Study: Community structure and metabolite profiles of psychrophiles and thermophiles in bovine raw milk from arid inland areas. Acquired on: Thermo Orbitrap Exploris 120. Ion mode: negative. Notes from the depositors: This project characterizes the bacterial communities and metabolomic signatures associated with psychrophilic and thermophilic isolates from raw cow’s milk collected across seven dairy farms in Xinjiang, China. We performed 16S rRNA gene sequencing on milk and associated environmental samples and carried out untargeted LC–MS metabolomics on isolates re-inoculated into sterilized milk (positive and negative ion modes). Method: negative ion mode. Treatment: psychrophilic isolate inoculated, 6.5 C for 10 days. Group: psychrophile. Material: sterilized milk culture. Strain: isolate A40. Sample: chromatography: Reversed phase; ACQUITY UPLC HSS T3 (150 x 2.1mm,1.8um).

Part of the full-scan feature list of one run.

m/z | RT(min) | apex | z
376.8884 | 0.14 | 1.0e4 | -
194.8974 | 0.15 | 6.7e4 | -
173.0561 | 0.15 | 2.0e4 | -
296.8303 | 0.15 | 1.5e4 | -
255.9694 | 0.16 | 1.1e4 | -
293.1772 | 0.16 | 1.0e4 | -
350.8757 | 0.16 | 1.2e4 | -
471.8930 | 0.17 | 1.2e4 | -
386.8845 | 0.18 | 1.8e4 | -
468.8601 | 0.18 | 1.1e4 | -
114.9346 | 0.18 | 1.6e5 | -
194.9250 | 0.18 | 2.0e4 | -
218.8536 | 0.18 | 1.4e4 | -
189.0413 | 0.19 | 1.3e4 | -
191.0203 | 0.19 | 1.1e4 | -
400.7641 | 0.20 | 5.3e4 | -
388.8822 | 0.20 | 1.2e4 | -
194.8973 | 0.20 | 8.2e4 | -
194.8913 | 0.20 | 2.7e4 | -
182.0104 | 0.21 | 1.2e4 | -
256.9114 | 0.21 | 1.0e4 | -
101.0249 | 0.21 | 1.4e5 | -
194.9218 | 0.21 | 3.5e4 | -
306.1205 | 0.21 | 1.1e4 | -
286.9874 | 0.22 | 1.4e4 | -
376.8588 | 0.22 | 1.2e4 | -
369.1603 | 0.22 | 1.1e4 | -
159.9798 | 0.22 | 1.3e4 | -
448.8476 | 0.22 | 1.3e4 | -
158.0102 | 0.23 | 1.1e4 | -
205.0359 | 0.23 | 1.1e4 | -
343.7993 | 0.23 | 1.1e4 | -
397.7646 | 0.23 | 3.3e4 | -
226.9285 | 0.24 | 1.4e4 | -
220.9609 | 0.24 | 1.1e4 | -
152.0359 | 0.24 | 1.0e4 | -
199.0983 | 0.24 | 1.6e4 | -
164.9278 | 0.24 | 1.1e4 | -
310.9032 | 0.24 | 2.6e4 | -
156.0673 | 0.24 | 1.2e4 | -
506.8170 | 0.25 | 1.6e4 | -
158.8936 | 0.25 | 1.1e4 | -
117.9265 | 0.25 | 1.0e4 | -
447.8503 | 0.25 | 1.5e4 | -
292.8378 | 0.25 | 1.3e4 | -
175.0256 | 0.25 | 1.3e4 | -
188.0570 | 0.25 | 1.2e4 | -
142.9992 | 0.25 | 1.1e4 | -
198.0048 | 0.26 | 1.1e4 | -
242.9793 | 0.26 | 1.0e4 | -
174.9505 | 0.26 | 1.0e4 | -
194.8974 | 0.27 | 7.6e4 | -
348.0132 | 0.27 | 2.6e4 | -
164.8962 | 0.27 | 1.1e4 | -
310.8813 | 0.27 | 1.3e4 | -
411.9256 | 0.27 | 1.2e4 | -
145.0988 | 0.27 | 1.0e4 | -
372.8097 | 0.27 | 1.8e4 | -
356.0204 | 0.27 | 1.7e4 | -
118.9274 | 0.28 | 9.8e4 | -
402.7659 | 0.28 | 2.2e4 | -
275.0570 | 0.28 | 1.2e4 | -
163.0409 | 0.28 | 1.0e4 | -
398.7634 | 0.29 | 3.9e4 | -
188.0653 | 0.29 | 1.1e4 | -
194.8913 | 0.29 | 2.9e4 | -
219.9635 | 0.29 | 1.6e4 | -
287.9126 | 0.29 | 1.4e4 | -
140.0359 | 0.29 | 1.3e4 | -
134.8952 | 0.30 | 1.4e5 | -
271.8893 | 0.30 | 1.3e4 | -
157.0149 | 0.31 | 1.0e4 | -
114.9346 | 0.31 | 1.6e5 | -
194.8880 | 0.31 | 2.2e4 | -
126.0314 | 0.31 | 1.6e4 | -
470.8609 | 0.31 | 1.2e4 | -
142.9991 | 0.31 | 1.0e4 | -
286.9873 | 0.32 | 1.2e4 | -
130.9992 | 0.32 | 1.1e4 | -
155.9945 | 0.33 | 1.2e4 | -
199.0985 | 0.33 | 1.1e4 | -
212.1046 | 0.33 | 1.0e4 | -
248.9105 | 0.33 | 1.2e4 | -
364.8904 | 0.33 | 1.2e4 | -
233.9251 | 0.34 | 1.4e4 | -
401.7639 | 0.34 | 1.3e4 | -
145.0989 | 0.34 | 1.2e4 | -
129.0563 | 0.35 | 1.4e5 | -
100.9340 | 0.35 | 4.2e4 | -
194.9218 | 0.35 | 3.1e4 | -
155.9476 | 0.35 | 1.1e4 | -
137.8925 | 0.35 | 1.1e4 | -
218.8534 | 0.36 | 1.2e4 | -
137.0362 | 0.36 | 1.0e4 | -
114.0202 | 0.37 | 1.4e4 | -
524.8282 | 0.37 | 2.0e4 | -
474.8921 | 0.37 | 1.3e4 | -
173.0501 | 0.38 | 2.7e4 | -
472.8919 | 0.38 | 1.3e4 | -
135.0318 | 0.38 | 1.3e4 | -
